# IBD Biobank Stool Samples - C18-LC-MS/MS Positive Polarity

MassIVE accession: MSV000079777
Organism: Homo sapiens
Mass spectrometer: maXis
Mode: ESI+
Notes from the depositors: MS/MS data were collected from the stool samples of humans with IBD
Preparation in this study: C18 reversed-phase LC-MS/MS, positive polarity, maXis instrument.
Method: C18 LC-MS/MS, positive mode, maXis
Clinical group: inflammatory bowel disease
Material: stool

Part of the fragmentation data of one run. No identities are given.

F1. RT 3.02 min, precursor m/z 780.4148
120.0783(80)
129.1000(14)
136.0729(30)
143.1171(14)
159.0902(19)
187.1047(53)
221.0883(37)
227.1713(16)
229.1485(22)
258.1010(14)
277.1484(16)
300.1870(44)
302.1410(17)
318.1766(35)
319.1802(17)
334.1677(25)
368.1525(100)
369.1591(25)
431.2558(17)
436.2147(31)
453.2405(46)
454.2458(15)
481.2354(47)
482.2382(19)
521.3057(16)
566.3247(39)
594.3168(37)
595.3187(20)

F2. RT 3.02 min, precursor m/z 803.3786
120.0786(12)
125.0692(9)
143.1156(18)
159.0890(12)
171.1099(12)
217.1138(59)
228.1312(13)
229.1142(28)
246.1397(35)
256.1395(34)
260.0839(10)
274.1133(18)
284.1345(50)
285.1381(13)
300.1500(15)
301.1597(9)
315.1409(9)
316.1491(11)
357.1733(9)
358.1698(9)
371.1631(9)
412.1902(53)
470.2532(15)
529.2658(100)
530.2673(22)
583.3326(18)
801.4149(11)
803.3874(10)

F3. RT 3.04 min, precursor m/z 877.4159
120.0776(48)
130.0601(23)
136.0722(28)
159.0880(39)
183.1081(20)
213.1534(20)
215.1350(21)
228.1294(50)
229.1127(38)
246.1396(51)
256.1402(50)
284.1327(63)
412.1905(71)
416.1312(20)
428.1808(29)
507.2182(24)
512.2365(25)
513.2601(20)
529.2689(100)
530.2701(29)
565.2529(24)
569.2114(24)
586.2342(29)
683.3058(25)
699.3200(52)
700.3172(27)
715.3471(28)
798.3870(43)

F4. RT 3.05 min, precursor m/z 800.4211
110.0689(21)
136.0740(30)
143.1156(22)
155.0782(21)
159.1049(17)
169.1271(18)
181.0828(18)
185.1290(24)
201.1186(28)
216.0944(24)
217.1144(100)
228.1307(26)
229.1158(36)
229.1477(37)
230.1497(25)
244.0898(28)
246.1316(21)
256.1391(21)
284.1361(45)
341.2094(23)
357.1708(27)
399.2162(20)
412.1876(19)
421.2543(19)
467.2820(18)
470.2563(34)
529.2651(65)
530.2644(20)

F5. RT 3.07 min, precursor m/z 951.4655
120.0796(15)
159.0908(31)
201.0857(15)
243.1324(19)
247.1102(68)
270.1008(14)
279.1142(29)
314.1703(63)
316.1291(14)
332.1344(25)
360.1931(15)
390.2028(28)
392.2004(28)
393.2007(14)
461.2413(40)
463.2404(21)
492.2081(20)
521.2416(24)
564.2817(28)
574.3212(19)
592.2786(100)
593.2830(51)
594.2795(17)
677.3682(34)
678.3674(16)
705.3623(99)
706.3621(55)
707.3634(14)

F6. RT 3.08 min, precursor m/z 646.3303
120.0796(60)
136.0748(23)
143.1173(18)
159.0918(29)
166.0860(16)
173.1302(17)
185.0572(16)
215.1389(40)
219.1470(100)
233.1636(19)
242.1527(15)
244.1312(17)
247.1443(82)
248.1468(23)
258.1059(21)
282.1060(19)
282.1431(23)
300.1192(28)
330.1951(16)
345.2156(17)
360.2286(35)
397.1679(25)
398.1710(15)
498.2122(23)
526.2141(35)
527.2162(18)
548.6829(17)
644.0125(18)

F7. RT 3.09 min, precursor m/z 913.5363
101.0706(32)
129.1025(81)
169.0946(61)
187.1447(100)
188.1460(52)
215.1391(82)
230.0746(57)
233.1665(31)
252.1366(30)
256.1309(45)
268.1632(53)
318.1730(39)
326.1537(29)
330.1671(46)
340.2615(34)
341.1944(34)
343.1599(42)
344.1940(35)
345.1017(43)
388.1859(35)
393.2408(48)
399.2589(87)
458.1830(31)
559.2288(68)
654.3062(30)
768.3718(31)
814.5049(41)
898.4762(32)

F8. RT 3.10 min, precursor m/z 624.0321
477.9872(5)
540.0045(12)
622.0289(100)

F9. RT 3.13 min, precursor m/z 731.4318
120.0792(8)
129.1034(7)
143.0790(7)
183.1490(11)
197.1295(7)
199.1809(41)
201.1227(9)
211.1466(7)
215.1377(9)
227.1749(85)
228.1754(14)
243.1333(21)
243.1687(7)
244.0899(7)
263.1372(95)
264.1440(33)
265.1409(10)
307.1287(7)
328.2240(9)
340.1883(6)
356.2180(100)
357.2163(17)
376.2235(16)
442.3123(7)
453.2704(10)
469.2996(27)
469.3769(8)
731.4211(10)

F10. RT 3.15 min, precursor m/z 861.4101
120.0775(25)
159.0855(35)
184.0693(32)
186.0843(41)
202.0780(30)
213.0450(31)
229.0881(43)
230.0725(30)
247.0977(100)
248.1029(28)
250.1134(27)
278.1082(30)
283.1347(30)
299.1623(26)
301.1082(52)
301.1444(91)
302.1090(37)
318.1346(75)
365.1397(40)
414.1915(34)
415.1917(29)
431.2092(39)
432.2157(25)
436.2090(40)
464.2013(40)
637.2990(27)
692.3096(29)
844.4065(33)

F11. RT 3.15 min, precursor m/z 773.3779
120.0765(16)
129.0979(18)
130.1075(15)
153.0634(35)
170.0878(97)
185.1249(20)
187.1039(15)
199.1761(19)
200.1356(15)
201.0629(14)
215.1307(15)
217.1312(14)
218.0900(81)
229.0596(16)
229.1117(21)
246.0860(100)
247.0893(20)
247.1417(15)
317.2151(27)
342.1358(16)
358.1492(20)
359.1691(29)
388.2490(18)
474.1930(14)
490.1612(14)
572.2338(18)
574.1964(17)
687.2630(18)

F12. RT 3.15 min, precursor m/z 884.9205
199.1389(5)
199.1749(16)
205.0949(5)
213.1549(5)
227.1693(33)
242.1453(7)
256.1389(6)
261.1159(8)
263.1323(5)
277.1476(10)
284.1326(10)
302.1429(100)
312.2193(12)
326.2363(53)
362.2029(9)
376.2132(13)
390.2336(10)
397.3080(17)
425.3027(29)
444.2764(5)
461.3025(6)
465.2012(35)
475.2800(11)
489.2972(21)
543.2773(9)
543.3479(8)
560.3687(10)
588.3619(32)

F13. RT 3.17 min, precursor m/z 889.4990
199.1402(6)
199.1756(10)
213.1552(5)
227.1705(35)
261.1178(6)
263.1328(6)
277.1491(6)
302.1437(100)
303.1461(16)
312.2209(9)
326.2368(46)
327.2401(8)
362.1994(7)
376.2148(12)
390.2305(9)
397.3074(11)
425.3030(28)
426.3055(6)
444.2753(6)
465.2029(31)
466.2045(8)
475.2805(11)
489.2957(19)
490.2997(5)
560.3682(9)
588.3621(25)
589.3652(10)
889.4963(9)

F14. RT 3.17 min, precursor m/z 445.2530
118.0624(6)
130.0624(15)
136.0723(41)
137.0744(9)
159.0886(20)
171.1458(14)
183.1433(6)
185.1606(21)
188.0659(40)
199.1391(20)
199.1765(51)
200.1762(16)
204.1318(5)
205.0909(13)
211.1382(13)
213.1561(16)
227.1706(100)
228.1709(11)
250.1571(6)
263.1338(10)
277.1471(8)
284.1283(7)
302.1440(50)
303.1465(15)
312.2172(6)
326.2373(18)
345.2086(7)
362.2009(5)

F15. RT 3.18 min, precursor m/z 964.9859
155.1137(20)
159.0904(20)
200.1342(89)
204.0866(24)
216.0924(30)
228.1294(100)
230.1076(24)
230.1509(22)
245.1217(18)
329.1731(21)
333.1812(30)
341.2102(56)
424.2547(31)
428.2330(21)
462.2276(24)
538.2816(18)
539.2891(27)
541.3237(20)
556.2924(50)
648.2902(39)
648.3303(22)
669.3818(22)
708.3107(20)
826.3433(19)
933.4127(22)
934.4209(24)
963.4700(24)
964.9844(38)

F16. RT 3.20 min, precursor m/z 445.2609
130.0682(13)
132.0801(14)
136.0746(37)
137.0802(14)
143.0710(16)
146.0603(19)
159.0945(13)
171.1463(20)
172.1506(15)
183.1502(13)
185.1651(54)
188.0697(49)
199.1798(73)
200.1466(11)
200.1803(15)
205.0966(20)
213.1565(19)
227.1749(100)
228.1807(17)
256.1462(12)
263.1363(24)
273.2197(13)
277.1502(12)
302.1475(60)
317.1926(16)
326.2407(30)
397.3145(11)
445.2604(12)

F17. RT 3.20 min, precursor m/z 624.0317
477.9886(5)
540.0056(11)
558.0145(4)
622.0293(100)

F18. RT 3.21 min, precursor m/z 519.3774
120.0788(15)
121.1025(13)
127.0493(16)
129.1022(26)
130.0846(31)
131.1210(14)
147.1108(32)
149.0387(12)
155.1226(12)
173.0907(20)
199.1907(14)
202.9706(12)
211.1443(15)
234.1380(12)
236.0734(12)
246.0724(12)
269.1914(13)
271.1157(12)
274.1187(13)
287.1570(12)
310.1815(14)
392.1790(12)
427.2393(13)
441.1266(12)
453.6765(12)
466.2137(12)
517.3383(14)
519.3785(100)

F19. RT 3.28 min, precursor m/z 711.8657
132.1013(33)
136.0762(41)
159.0903(36)
159.1120(48)
184.0724(35)
187.1085(60)
202.0851(54)
203.0843(31)
231.1690(42)
250.1181(46)
274.1156(45)
283.1398(51)
301.1496(100)
302.1135(37)
303.1148(28)
365.1415(37)
386.2433(28)
392.1860(35)
415.1990(82)
436.2168(31)
437.2174(29)
464.2112(40)
465.2168(29)
478.2279(36)
483.2305(28)
529.2380(29)
577.2984(34)
692.3174(36)

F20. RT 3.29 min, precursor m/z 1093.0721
120.0830(10)
141.0999(6)
212.1342(6)
229.1538(100)
230.1558(15)
234.1227(9)
251.1487(6)
284.1222(46)
285.1239(9)
344.1787(23)
345.1802(9)
397.2071(11)
414.2124(11)
415.2219(8)
512.2688(79)
513.2720(23)
514.2728(10)
570.3013(11)
597.2963(8)
625.3494(10)
626.3574(6)
717.3670(7)
718.3699(8)
816.4396(21)
817.4352(18)
857.4304(14)
858.4455(7)
1093.0773(7)

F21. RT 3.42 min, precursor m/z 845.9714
143.1175(5)
171.1099(10)
186.1232(4)
228.1268(5)
239.1741(6)
256.2019(4)
263.1381(100)
264.1416(19)
265.1461(9)
276.1710(4)
284.1959(27)
285.2031(6)
341.2151(5)
370.2881(4)
397.2769(6)
418.2781(6)
561.3013(5)
561.3334(5)
569.3280(6)
658.3600(7)

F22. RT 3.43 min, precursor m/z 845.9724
129.1016(7)
143.1170(9)
171.1110(11)
217.1297(4)
239.1748(7)
263.1376(100)
264.1409(15)
265.1431(4)
276.1696(4)
284.1955(31)
286.1351(5)
302.1321(5)
343.1619(4)
369.2836(4)
397.2766(4)
426.3087(5)
446.2739(5)
474.1810(4)
559.2631(4)
587.2673(4)
700.8949(4)
821.4858(5)

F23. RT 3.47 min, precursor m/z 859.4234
110.0694(33)
120.0810(38)
156.0750(34)
159.0893(33)
159.1129(26)
169.0966(63)
187.1084(34)
219.1150(36)
233.1639(26)
240.1326(100)
241.1342(26)
243.1062(54)
258.1434(67)
302.1156(30)
306.1464(50)
314.1449(50)
376.1842(20)
377.2165(48)
378.2195(24)
405.2121(61)
419.2277(40)
473.2548(20)
500.2880(21)
528.2795(33)
657.3175(26)
786.3591(31)
787.3629(22)
819.3964(24)

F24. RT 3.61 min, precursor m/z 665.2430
165.1042(13)
188.0699(36)
189.1009(17)
205.0945(51)
233.0904(55)
283.0998(14)
287.1422(17)
291.0951(26)
315.0979(82)
315.1312(100)
316.0991(37)
316.1313(20)
317.1477(18)
333.1079(16)
334.1092(14)
341.1108(20)
425.1278(23)
443.1442(30)
445.1553(21)
468.2147(17)
511.1970(19)
513.2044(17)
529.2098(27)
531.2181(36)
618.1559(21)
622.0291(47)
633.1692(21)
635.1862(17)

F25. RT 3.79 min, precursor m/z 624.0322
477.9879(6)
540.0048(12)
622.0287(100)

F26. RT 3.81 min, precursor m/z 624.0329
477.9873(5)
540.0049(11)
558.0150(4)
622.0292(100)

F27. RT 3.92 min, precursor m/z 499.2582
129.0806(4)
137.0558(7)
142.0869(4)
142.1556(5)
155.0932(6)
158.0727(4)
161.0556(6)
165.0685(5)
169.0946(5)
188.1418(11)
232.1319(5)
233.1032(7)
233.1386(13)
234.1442(8)
238.0851(21)
239.0830(5)
246.0884(5)
246.1530(7)
279.1404(6)
315.1910(4)
317.1184(4)
359.6932(4)
425.2151(4)
425.7206(5)
446.4363(5)
471.2264(6)
490.3207(6)
499.2578(100)

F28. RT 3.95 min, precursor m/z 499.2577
113.0005(13)
129.1076(12)
136.0754(15)
137.0592(27)
162.0814(14)
163.0610(15)
174.1253(13)
176.0479(13)
181.0786(13)
228.1215(13)
233.1020(17)
233.1385(22)
238.0817(19)
239.0985(13)
243.2028(14)
246.1491(24)
287.1915(12)
288.0612(13)
291.0988(13)
319.0078(14)
351.2199(12)
358.1943(14)
370.8925(13)
387.1918(14)
387.6534(14)
425.2277(25)
461.3209(16)
499.2559(100)

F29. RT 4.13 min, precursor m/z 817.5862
245.1537(6)
337.2523(10)
355.2661(100)
356.2674(63)
357.2694(8)
373.2757(88)
374.2774(34)
375.2794(4)

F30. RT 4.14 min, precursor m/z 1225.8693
355.2632(57)
356.2664(13)
373.2743(100)
374.2765(24)
391.2830(6)
799.5691(5)
817.5822(17)
818.5847(8)

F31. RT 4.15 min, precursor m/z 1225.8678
355.2625(59)
356.2656(17)
373.2733(100)
374.2766(23)
391.2831(8)
799.5699(6)
817.5814(17)
818.5835(10)

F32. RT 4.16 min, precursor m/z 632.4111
133.0831(5)
213.1615(6)
245.1524(5)
259.1700(5)
337.2512(8)
338.2535(4)
355.2623(100)
356.2652(39)
357.2682(4)
373.2728(19)
374.2700(6)
429.2307(8)
431.2736(18)
432.2820(4)
447.2413(39)
448.2418(8)
465.2510(41)
466.2541(14)
467.2631(4)
483.2615(8)

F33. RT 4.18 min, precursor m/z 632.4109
133.0852(5)
245.1553(5)
247.1692(5)
337.2502(8)
355.2626(100)
356.2652(30)
373.2717(19)
429.2331(12)
431.2754(14)
432.2771(6)
447.2411(35)
448.2431(13)
465.2504(43)
466.2554(16)
483.2609(8)

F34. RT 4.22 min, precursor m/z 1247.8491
355.2631(8)
373.2732(11)
374.2770(6)
426.3201(8)
427.3247(6)
431.2754(100)
432.2794(21)
449.2856(7)
818.5828(4)
839.5626(24)
840.5646(15)
841.5686(4)

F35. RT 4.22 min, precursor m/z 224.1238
93.0330(4)
121.0284(16)
149.0232(100)
150.0264(14)

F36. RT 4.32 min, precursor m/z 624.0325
477.9881(5)
540.0052(12)
622.0289(100)

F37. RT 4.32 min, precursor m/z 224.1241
121.0274(15)
149.0226(100)
150.0273(11)
151.0274(7)

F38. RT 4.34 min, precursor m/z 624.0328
477.9881(6)
540.0056(13)
558.0148(4)
622.0295(100)

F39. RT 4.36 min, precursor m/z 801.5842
167.1051(4)
227.1430(4)
245.1558(6)
313.2178(4)
337.2509(9)
338.2598(5)
355.2622(100)
355.3195(5)
356.2652(24)
357.2729(8)
373.2718(40)
374.2761(12)

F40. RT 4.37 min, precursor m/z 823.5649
93.0440(8)
160.0733(9)
168.1061(9)
257.2281(8)
355.2578(14)
356.2722(15)
381.6762(8)
385.3948(9)
412.1244(14)
417.6673(8)
431.2761(100)
432.2782(27)
433.5157(8)
449.2874(11)
456.2631(8)
457.3422(8)
461.0949(9)
461.9447(9)
507.6548(9)
511.1982(8)
548.3854(9)
567.8589(8)
589.1331(10)
621.6539(9)
646.1757(8)
742.7957(11)
773.0453(12)
787.9835(9)

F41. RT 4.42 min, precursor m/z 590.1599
123.0815(10)
124.0736(10)
124.1223(13)
130.1442(12)
133.0675(10)
133.0996(10)
138.0898(10)
143.0433(11)
173.1222(10)
180.1011(33)
203.7927(10)
221.1327(10)
295.1760(10)
303.1665(29)
313.1979(10)
326.1910(11)
343.1632(29)
344.1667(17)
351.1977(11)
373.2046(10)
411.2008(12)
421.6659(13)
431.0814(10)
455.8428(10)
468.2504(16)
531.1442(24)
588.1623(11)
590.1623(100)

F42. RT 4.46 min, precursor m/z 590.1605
124.0768(6)
166.0891(4)
180.1010(100)
181.1027(8)
301.1527(39)
302.1601(7)
303.1685(32)
304.1731(5)
343.1638(24)
344.1714(8)
468.2494(11)
531.1470(9)
532.1466(8)
590.1577(15)

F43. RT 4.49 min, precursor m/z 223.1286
80.9269(6)
91.0549(7)
101.9474(7)
105.0668(7)
114.9400(9)
117.0659(6)
118.0472(11)
118.0768(8)
120.0505(10)
121.0271(10)
129.9538(9)
135.0432(8)
138.9647(6)
141.9210(6)
149.0218(100)
150.0271(10)
155.8985(8)
155.9745(9)
160.0280(9)
163.0394(9)
163.1105(8)
167.0202(6)
177.0549(9)
186.0907(8)
196.8607(6)
199.0870(6)
212.9452(14)
213.0845(6)

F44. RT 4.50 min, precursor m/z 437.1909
81.0271(12)
110.0709(13)
114.9678(10)
116.0509(12)
119.0837(9)
135.0306(10)
137.0965(9)
143.1052(10)
147.1182(11)
154.1290(12)
156.0747(14)
169.9902(11)
170.0576(9)
175.1604(9)
176.0718(9)
182.8860(12)
194.0457(9)
212.1049(9)
213.1609(10)
241.0903(9)
294.1319(9)
316.6868(11)
323.1789(10)
335.1405(10)
347.1751(13)
412.8713(10)
422.1723(10)
437.1896(100)

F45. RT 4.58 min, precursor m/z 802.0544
102.0570(12)
120.0815(22)
136.0749(24)
137.0766(16)
157.0970(16)
185.0909(21)
185.1659(32)
186.1612(13)
200.1345(12)
203.0676(14)
203.1024(100)
204.1073(16)
213.1590(27)
258.1082(19)
270.1765(18)
271.1840(13)
291.1362(15)
303.1659(13)
357.1748(14)
360.1607(12)
400.2237(12)
437.1841(13)
442.2637(13)
456.2408(13)
470.2482(18)
525.8046(14)
569.3221(14)
640.3636(13)

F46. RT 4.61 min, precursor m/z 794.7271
120.0801(49)
136.0752(26)
185.0921(15)
185.1637(20)
191.1209(11)
198.0838(17)
203.1023(100)
204.1053(16)
213.1569(22)
223.1024(8)
229.1150(12)
233.1634(8)
255.1112(8)
276.1318(10)
277.1142(8)
290.1339(23)
294.1447(8)
311.1372(10)
376.1898(11)
401.2085(11)
456.1947(9)
457.2401(8)
475.7550(14)
569.3242(9)
640.3563(10)
704.3637(9)
711.9349(9)
729.9308(16)

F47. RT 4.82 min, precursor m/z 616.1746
498.1467(4)
543.1444(2)
555.1691(3)
557.1608(50)
558.1642(19)
559.1654(5)
614.1821(10)
616.1752(100)

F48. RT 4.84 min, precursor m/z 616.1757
498.1494(5)
555.1661(3)
556.1685(2)
557.1616(41)
558.1658(15)
559.1675(5)
614.1788(8)
616.1749(100)

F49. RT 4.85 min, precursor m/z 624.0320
475.9912(4)
477.9887(6)
540.0044(11)
558.0150(4)
622.0287(100)

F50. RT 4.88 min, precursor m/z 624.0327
540.0051(11)
622.0287(100)

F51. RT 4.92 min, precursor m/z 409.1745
112.9011(6)
120.0788(8)
121.0609(5)
133.1041(5)
145.0185(10)
145.0990(6)
157.1017(5)
163.1104(6)
177.1018(8)
181.0197(6)
182.9208(5)
188.1544(6)
189.1618(5)
191.1463(6)
194.0622(6)
206.9974(7)
239.1017(6)
248.8145(6)
251.1244(7)
253.0763(6)
254.0705(8)
270.1510(7)
287.0378(6)
322.1111(5)
331.9493(6)
355.2592(14)
359.2427(9)
409.1741(100)
